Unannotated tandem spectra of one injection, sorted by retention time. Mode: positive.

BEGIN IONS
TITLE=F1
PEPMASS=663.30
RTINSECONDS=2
495.2634 4
551.2368 42
606.7416 12
607.3807 100
END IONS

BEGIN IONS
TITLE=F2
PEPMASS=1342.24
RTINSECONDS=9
439.1847 30
495.1818 19
607.2064 36
643.3688 27
663.4143 67
667.3882 35
677.6342 21
679.4724 99
774.6841 24
894.5597 18
895.6722 22
936.2104 26
1026.2761 24
1032.9280 32
1251.1682 20
1279.8562 16
1281.6379 31
1325.2153 100
END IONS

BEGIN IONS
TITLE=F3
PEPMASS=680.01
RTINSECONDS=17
623.2629 12
624.3785 4
661.3389 17
662.5049 12
663.3636 100
END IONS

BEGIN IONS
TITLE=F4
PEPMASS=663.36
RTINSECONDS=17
495.2747 4
551.2444 44
606.5552 14
607.3984 100
END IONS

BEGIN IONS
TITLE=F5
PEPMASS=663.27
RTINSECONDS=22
495.3039 4
551.1861 45
606.7037 12
607.3209 100
END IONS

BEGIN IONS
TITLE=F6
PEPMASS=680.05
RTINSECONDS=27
623.3168 7
661.4209 13
662.6108 12
663.3337 100
END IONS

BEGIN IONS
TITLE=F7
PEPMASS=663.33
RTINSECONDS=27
495.2172 5
550.5257 6
551.2825 40
606.6941 21
607.3527 100
END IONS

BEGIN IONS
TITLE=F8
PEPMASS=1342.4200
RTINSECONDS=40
439.1889 9
495.3347 21
551.1828 7
607.2943 18
661.3250 12
663.2562 100
735.5704 5
773.3010 4
1085.1169 4
1085.7222 4
1185.6287 6
1324.7563 17
END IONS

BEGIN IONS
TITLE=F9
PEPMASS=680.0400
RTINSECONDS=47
567.2177 5
623.3421 13
624.3640 5
661.3685 16
662.7222 19
663.4316 100
END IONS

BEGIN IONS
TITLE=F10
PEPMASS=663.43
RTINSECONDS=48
495.2619 5
551.3150 34
606.6037 11
607.2816 100
END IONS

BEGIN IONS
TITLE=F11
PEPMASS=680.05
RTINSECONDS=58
623.3248 11
661.4319 10
662.6641 13
663.3356 100
END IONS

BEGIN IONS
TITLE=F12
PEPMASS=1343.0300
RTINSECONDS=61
495.3114 14
551.3129 11
607.2747 20
663.4193 100
679.9152 7
1324.9771 20
1325.5913 14
END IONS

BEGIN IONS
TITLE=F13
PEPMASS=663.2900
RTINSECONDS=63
551.1780 40
606.6765 12
607.3904 100
END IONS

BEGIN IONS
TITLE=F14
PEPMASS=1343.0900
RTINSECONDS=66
439.1813 6
495.3204 17
551.2722 14
607.3651 18
663.3826 100
679.9152 5
1325.3037 31
END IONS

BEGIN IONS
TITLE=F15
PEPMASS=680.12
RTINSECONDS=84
623.2529 10
661.3760 14
662.8281 28
663.4683 100
END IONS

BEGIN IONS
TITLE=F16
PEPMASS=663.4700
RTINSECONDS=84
551.2882 44
606.8120 21
607.4182 100
END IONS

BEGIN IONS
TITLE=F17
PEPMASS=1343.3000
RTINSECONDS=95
495.2240 19
551.2549 11
607.3382 23
663.3655 100
679.8435 7
1324.5955 7
1325.3140 35
END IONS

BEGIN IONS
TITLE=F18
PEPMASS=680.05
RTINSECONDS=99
623.2742 10
661.2866 11
662.6243 14
663.3990 100
END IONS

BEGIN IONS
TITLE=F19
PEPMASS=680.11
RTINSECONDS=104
623.2974 7
661.3113 11
662.6777 12
663.3206 100
END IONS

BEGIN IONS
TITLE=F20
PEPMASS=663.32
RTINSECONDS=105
551.3029 49
606.6139 12
607.3790 100
END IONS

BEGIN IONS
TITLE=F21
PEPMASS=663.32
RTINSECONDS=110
551.2910 42
606.6757 16
607.2808 100
END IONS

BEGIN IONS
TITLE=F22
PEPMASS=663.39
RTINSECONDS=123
495.2146 4
551.2477 44
552.3000 4
607.2839 100
608.2698 11
END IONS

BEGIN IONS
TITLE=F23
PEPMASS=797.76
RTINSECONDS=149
311.2101 12
313.3915 6
495.5610 19
519.5032 7
523.4659 100
524.5483 19
536.9620 9
538.9729 7
551.5197 39
560.4689 8
641.2936 12
656.3436 8
693.9975 11
712.7711 6
762.8721 18
766.6185 7
778.7155 15
781.5741 12
END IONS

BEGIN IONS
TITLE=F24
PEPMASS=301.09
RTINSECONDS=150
170.9839 100
171.9940 11
188.9946 91
189.8751 8
END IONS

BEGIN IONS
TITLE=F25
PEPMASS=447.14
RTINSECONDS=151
141.0216 12
148.9161 100
166.9104 31
288.1124 5
302.7529 5
307.0198 33
END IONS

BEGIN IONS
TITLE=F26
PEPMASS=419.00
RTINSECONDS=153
126.9069 29
148.9138 100
166.9798 5
274.2912 29
275.0156 56
293.0305 27
401.1851 18
402.3487 7
END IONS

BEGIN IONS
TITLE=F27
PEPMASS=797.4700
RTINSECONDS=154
227.0466 19
228.2116 23
283.2230 20
343.1347 15
496.2749 12
520.3201 19
523.4093 100
524.5824 32
537.5046 21
538.4828 13
551.6057 77
552.3696 21
579.3007 13
747.4868 18
760.8152 19
765.6612 13
779.3416 26
795.8170 18
END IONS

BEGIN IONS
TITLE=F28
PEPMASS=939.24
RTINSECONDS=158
543.2843 4
573.3026 7
574.2692 42
575.3138 10
601.2191 11
629.1611 88
630.1912 15
633.1559 15
659.2463 9
660.1754 43
661.1295 100
662.1635 19
821.4960 7
852.4021 31
853.4224 11
907.2678 44
908.4232 4
END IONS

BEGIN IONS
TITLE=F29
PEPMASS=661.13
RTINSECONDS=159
541.2249 13
543.2023 4
573.1690 41
574.1893 100
575.2755 16
601.1929 25
602.3409 5
628.2033 5
629.2037 42
630.2148 6
633.2477 31
634.2607 6
END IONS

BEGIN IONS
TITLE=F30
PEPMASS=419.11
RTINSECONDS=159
126.8868 35
148.9520 100
166.9556 6
273.9085 14
274.8557 83
293.0166 37
401.2018 5
END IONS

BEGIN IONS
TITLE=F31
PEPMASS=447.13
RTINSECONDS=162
141.0067 12
148.9655 100
166.9230 29
288.7288 5
307.0844 29
END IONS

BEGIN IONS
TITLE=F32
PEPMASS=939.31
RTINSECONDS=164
543.3015 5
573.3316 7
574.2260 44
575.2662 15
601.2419 8
629.1700 98
630.1774 20
633.2067 16
634.1339 5
659.3641 11
660.3233 58
661.1716 100
662.0795 29
821.4459 10
852.4045 28
853.3774 18
907.2438 44
908.2589 8
END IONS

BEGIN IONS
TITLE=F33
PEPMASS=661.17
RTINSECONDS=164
541.1563 9
542.2829 5
543.3139 10
573.1565 45
574.2456 100
575.2455 29
601.2188 25
602.2645 6
628.0865 9
629.2025 43
630.2268 11
633.1968 32
634.1170 11
END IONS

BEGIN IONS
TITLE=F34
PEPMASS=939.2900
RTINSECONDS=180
574.2466 43
575.2864 14
601.2451 11
602.2902 5
629.2214 85
630.1860 19
633.1712 15
634.2320 5
660.0746 39
661.1086 100
662.1336 23
821.4120 8
852.3914 30
853.4193 14
907.2783 26
908.3468 5
END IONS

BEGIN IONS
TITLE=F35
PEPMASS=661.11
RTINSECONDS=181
541.2045 7
543.2726 7
573.1590 32
574.2528 100
575.3051 21
601.2431 23
602.3386 6
628.4313 7
629.2251 38
630.3096 8
633.1791 29
634.2364 9
END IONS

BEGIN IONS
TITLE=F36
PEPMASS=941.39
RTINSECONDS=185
574.3051 24
575.2201 15
576.2458 8
629.1981 47
630.2854 27
631.2595 14
633.1949 9
634.2186 6
660.1600 23
661.1940 100
662.1299 46
663.1065 20
852.3981 22
853.3738 17
854.3762 9
907.2456 18
908.3133 12
909.4101 17
END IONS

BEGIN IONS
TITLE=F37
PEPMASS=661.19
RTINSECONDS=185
541.1492 6
543.2974 5
573.1505 26
574.2382 100
575.2178 45
601.2127 19
602.3032 8
629.1978 38
630.2002 16
633.2150 34
634.3058 13
END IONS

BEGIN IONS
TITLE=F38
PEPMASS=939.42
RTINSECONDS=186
573.3870 5
574.2938 48
575.2376 14
601.1450 8
629.2044 74
630.2543 20
633.1638 15
634.2712 6
659.4144 6
660.3157 39
661.2080 100
662.1501 22
821.4958 5
852.3755 37
853.3760 17
907.2550 22
908.3592 7
END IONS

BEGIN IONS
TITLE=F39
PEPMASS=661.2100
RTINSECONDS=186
541.2024 9
573.1552 32
574.2233 100
575.2758 25
601.1906 21
602.2392 5
628.3588 5
629.2156 37
630.1577 10
633.2394 38
634.2831 8
END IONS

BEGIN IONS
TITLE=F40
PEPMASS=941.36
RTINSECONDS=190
574.1924 30
575.2153 17
576.2984 8
601.2306 6
629.2211 52
630.2319 30
631.2245 16
633.2405 10
660.3675 35
661.2014 100
662.1451 51
663.1238 18
852.4067 24
853.3932 19
854.4329 11
907.2802 22
908.3035 13
909.4274 15
END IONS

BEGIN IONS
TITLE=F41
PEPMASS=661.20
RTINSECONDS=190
541.1931 7
543.2080 6
573.1451 28
574.2296 100
575.2222 44
601.2202 20
602.2589 9
629.1900 32
630.2710 16
633.1891 34
634.2402 11
END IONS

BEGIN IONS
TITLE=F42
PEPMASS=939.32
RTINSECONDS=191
574.2285 54
575.3274 13
601.2228 12
629.2195 81
630.2750 12
633.1868 19
659.3805 5
660.4493 57
661.2318 100
662.2454 12
821.5279 5
852.3807 47
853.4103 10
907.2734 28
END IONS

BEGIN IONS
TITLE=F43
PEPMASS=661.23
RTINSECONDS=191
541.1762 11
573.2601 40
574.2303 100
575.2734 17
601.2100 22
602.2944 5
628.1055 5
629.1431 38
630.2223 6
633.1424 38
634.2311 5
END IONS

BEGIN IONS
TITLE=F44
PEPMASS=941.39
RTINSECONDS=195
574.2558 23
575.1965 15
576.2904 9
629.2335 58
630.2117 35
631.2239 18
633.2238 10
660.3615 35
661.1818 100
662.1133 50
663.1324 19
821.3864 6
852.3978 24
853.3931 19
854.3431 9
907.2952 23
908.3141 15
909.3978 15
END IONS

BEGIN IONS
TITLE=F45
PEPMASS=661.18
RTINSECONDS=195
541.2061 7
543.2277 5
573.2381 29
574.2319 100
575.3040 45
601.2097 19
602.2411 9
629.2034 41
630.2412 16
633.1645 32
634.2800 13
END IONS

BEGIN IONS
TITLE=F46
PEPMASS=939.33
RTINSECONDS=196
573.4188 5
574.2473 46
575.2562 10
601.2347 10
629.1512 86
630.1887 15
633.2201 13
659.1842 6
660.3122 48
661.1966 100
662.1815 14
821.4321 7
852.4088 38
853.4699 12
907.1914 27
908.3204 5
END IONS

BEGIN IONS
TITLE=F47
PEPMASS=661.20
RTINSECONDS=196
541.1811 9
573.2742 41
574.2355 100
575.3188 14
601.1931 23
628.2379 7
629.2036 38
630.1999 4
633.2498 37
634.3155 6
END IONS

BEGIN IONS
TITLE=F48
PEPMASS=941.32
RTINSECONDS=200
574.3034 27
575.2250 14
576.3372 8
629.1987 73
630.2147 42
631.3124 20
633.1936 8
660.3377 36
661.2112 100
662.1536 50
663.1620 19
821.4166 8
852.3749 24
853.4056 16
854.4133 7
907.2654 26
908.2905 17
909.3325 16
END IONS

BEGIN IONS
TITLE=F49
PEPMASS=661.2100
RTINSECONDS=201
541.1986 6
543.2789 7
573.1680 27
574.1867 100
575.2224 40
601.1924 22
602.2663 9
629.1962 42
630.2226 15
633.2236 30
634.3062 12
END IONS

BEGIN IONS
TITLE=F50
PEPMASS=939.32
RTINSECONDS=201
543.3028 5
574.2444 43
575.3074 10
601.2188 14
629.1422 99
630.1998 20
633.2248 13
634.2040 5
659.4108 9
660.3500 48
661.1946 100
662.1440 17
821.3533 12
852.3492 33
853.3898 14
907.2877 33
908.2231 8
909.2772 5
END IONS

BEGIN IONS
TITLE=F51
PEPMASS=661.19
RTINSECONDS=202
541.2941 5
543.3145 7
573.2014 38
574.2386 100
575.2603 17
601.2247 19
602.2889 5
628.2853 7
629.1816 43
630.2822 7
633.1500 32
634.1454 5
END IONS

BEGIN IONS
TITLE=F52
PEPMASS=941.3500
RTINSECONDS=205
574.2888 21
575.2876 13
629.2505 71
630.2289 44
631.2237 20
633.2643 7
660.1788 27
661.1132 100
662.1873 46
663.2099 16
821.4326 10
822.4489 7
852.4443 20
853.4725 15
854.4442 7
907.3130 33
908.2854 18
909.3154 17
END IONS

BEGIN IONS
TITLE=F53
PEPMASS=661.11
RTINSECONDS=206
541.1663 8
543.2028 12
573.2484 31
574.2877 100
575.2581 39
601.2367 28
602.1762 13
628.0867 4
629.1743 50
630.1640 17
633.1720 31
634.1734 17
END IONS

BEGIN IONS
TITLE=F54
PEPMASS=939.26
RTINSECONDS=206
543.2535 7
574.2294 37
575.2919 8
601.1898 10
629.1866 100
630.2478 12
633.1354 12
643.2911 4
659.3655 8
660.1867 32
661.1857 90
662.1522 11
821.4091 17
852.3658 28
853.3328 10
907.3080 34
908.2828 4
END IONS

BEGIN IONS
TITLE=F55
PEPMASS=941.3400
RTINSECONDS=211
543.1680 9
574.1837 26
575.2560 14
629.2560 92
630.2333 55
631.2075 27
633.2278 8
660.3658 41
661.1778 100
662.1265 52
663.1697 21
821.3711 15
822.4112 9
852.3769 22
853.3698 13
907.2956 54
908.2924 34
909.2999 27
END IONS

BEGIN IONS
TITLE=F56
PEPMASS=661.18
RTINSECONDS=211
541.1839 6
542.3230 5
543.2510 16
544.3317 5
573.1824 29
574.2455 100
575.2042 47
601.1827 31
602.1613 15
628.1460 7
629.1633 51
630.1920 18
633.1934 35
634.3044 14
END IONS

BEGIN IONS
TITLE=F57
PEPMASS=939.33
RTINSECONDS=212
543.2490 8
574.1712 31
575.2188 7
601.1947 8
629.2305 100
630.2455 16
633.1898 9
659.3118 8
660.3195 31
661.2003 80
662.1757 14
821.4451 17
852.4084 20
853.4808 9
907.2172 54
908.3051 5
END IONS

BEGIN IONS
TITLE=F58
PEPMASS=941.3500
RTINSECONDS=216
543.1839 9
574.2836 18
575.2693 11
629.1788 100
630.2697 55
631.2321 26
660.1886 26
661.1769 97
662.1563 45
663.1358 17
821.4048 17
822.4333 9
852.3814 16
853.3947 12
854.3979 8
907.2845 62
908.2712 40
909.3145 25
END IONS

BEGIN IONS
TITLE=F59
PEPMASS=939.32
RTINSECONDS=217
543.3095 7
574.2050 25
575.2291 6
601.1467 7
629.2650 100
630.2962 15
633.2141 7
643.2767 5
659.2158 5
660.3309 32
661.1815 60
662.0891 13
821.4020 17
852.4313 14
853.4382 7
907.2262 58
908.3038 6
END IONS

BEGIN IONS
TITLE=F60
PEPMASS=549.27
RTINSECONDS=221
209.1524 23
329.2849 22
333.2982 38
335.1384 30
347.3511 21
359.2908 19
361.2271 20
409.2831 24
413.4326 22
427.3441 51
451.3585 22
457.4276 41
465.3527 19
469.3744 22
475.2463 21
493.3296 49
531.5046 100
532.5031 19
END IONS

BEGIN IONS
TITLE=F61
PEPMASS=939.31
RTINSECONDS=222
543.2556 9
574.2321 19
575.3416 6
601.2113 10
628.2996 8
629.1935 100
630.2029 19
633.2537 6
643.1275 6
659.3652 12
660.3090 33
661.1617 62
662.2210 16
821.3790 17
852.4022 14
853.5271 7
907.2806 54
908.2643 5
END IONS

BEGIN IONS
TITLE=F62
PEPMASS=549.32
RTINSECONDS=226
261.0905 19
329.2239 25
333.2518 18
345.2302 24
359.1859 19
371.1878 19
399.3192 18
409.2844 24
413.3858 18
425.3815 19
427.4073 60
449.3078 18
455.2903 20
457.2486 56
493.4340 34
507.4236 21
531.3156 100
532.4374 23
END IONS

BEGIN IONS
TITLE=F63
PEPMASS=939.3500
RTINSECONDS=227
543.1746 8
574.2297 15
575.3472 7
601.1754 11
628.2648 6
629.2206 100
630.2323 24
633.2303 7
643.2135 12
659.2596 8
660.3096 33
661.1730 52
662.2365 16
821.4288 19
852.3965 11
879.4059 5
907.2062 35
908.2919 6
END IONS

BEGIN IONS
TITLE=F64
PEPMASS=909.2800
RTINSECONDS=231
613.1724 100
614.2136 9
629.2463 48
630.2035 39
631.1199 28
891.2436 31
END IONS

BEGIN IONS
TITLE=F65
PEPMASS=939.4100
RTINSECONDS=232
543.1967 10
574.2910 17
575.3030 5
601.2296 13
602.2779 6
628.0310 6
629.1681 100
630.2275 20
633.2525 6
643.2142 22
659.5581 10
660.3508 36
661.1918 63
662.1799 13
821.3858 20
852.3683 13
879.3292 6
907.3182 31
END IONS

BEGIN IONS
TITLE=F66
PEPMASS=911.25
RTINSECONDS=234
613.1909 100
614.1932 57
615.2767 23
630.4122 10
631.1831 29
632.1699 14
891.2686 26
892.2886 28
893.2649 4
END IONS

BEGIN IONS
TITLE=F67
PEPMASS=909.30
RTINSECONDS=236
580.1368 5
613.1926 100
629.2380 13
630.2676 20
631.2054 21
891.1900 33
END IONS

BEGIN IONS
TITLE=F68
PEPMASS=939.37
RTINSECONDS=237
543.1952 16
574.2724 18
601.1020 14
602.2853 6
628.6291 14
629.2324 100
630.2299 35
643.2326 26
644.2595 11
659.1779 8
660.1808 40
661.1711 84
662.1539 22
821.4442 20
822.5505 7
852.4106 10
907.2515 29
908.3298 9
END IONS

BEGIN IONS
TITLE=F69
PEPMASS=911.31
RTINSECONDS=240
613.2209 100
614.1903 54
615.2430 25
630.3080 10
631.1367 32
632.1653 16
633.2549 5
891.3129 28
892.3030 29
893.2579 4
END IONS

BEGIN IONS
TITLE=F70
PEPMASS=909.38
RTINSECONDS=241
613.1976 100
614.2164 15
629.1533 11
630.2226 21
631.1462 25
632.1777 4
891.2182 42
END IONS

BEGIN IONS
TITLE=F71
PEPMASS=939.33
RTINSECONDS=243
543.2087 13
574.2966 14
601.0873 13
629.1933 100
630.3057 19
643.2181 32
644.3240 9
659.2657 10
660.1790 27
661.1963 73
662.2254 15
821.3953 16
822.5420 5
852.4373 12
853.3773 7
907.2734 22
908.2923 5
921.2165 6
END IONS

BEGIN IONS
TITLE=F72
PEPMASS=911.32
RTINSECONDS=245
613.1827 100
614.1950 55
615.2191 26
630.3352 20
631.2137 43
632.2078 21
633.2149 6
891.2552 38
892.2872 44
893.2964 11
END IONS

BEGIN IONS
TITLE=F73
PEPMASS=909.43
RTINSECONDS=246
580.1780 5
613.1812 100
614.3075 14
629.2269 19
630.2068 28
631.1346 30
632.1828 5
891.2366 54
END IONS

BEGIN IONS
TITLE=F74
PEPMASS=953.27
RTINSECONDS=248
588.2993 9
615.3095 8
619.2677 4
629.1923 11
643.1878 26
647.1468 11
674.0908 9
675.1213 100
921.2947 6
925.2714 4
END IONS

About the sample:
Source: Picocystis sp.
Instrument: LTQ XL
Study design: Total lipid extracts of five marine eukaryotic phytoplankton cultures were profiled by intact polar lipid mass spectrometry in positive mode. The design compares lipid profiles across different phytoplankton species, with one Pelagomonas culture grown without iron.
Preparation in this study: Total lipid extracts of phytoplankton cultures analysed by LC-MS on an LTQ XL in positive ion mode.
Sample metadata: extract: total lipid extract; strain: SENEW1; method: LTQ XL, positive mode
Title: Eukaryotic marine phytoplankton cultures total lipid extracts positive mode
Repository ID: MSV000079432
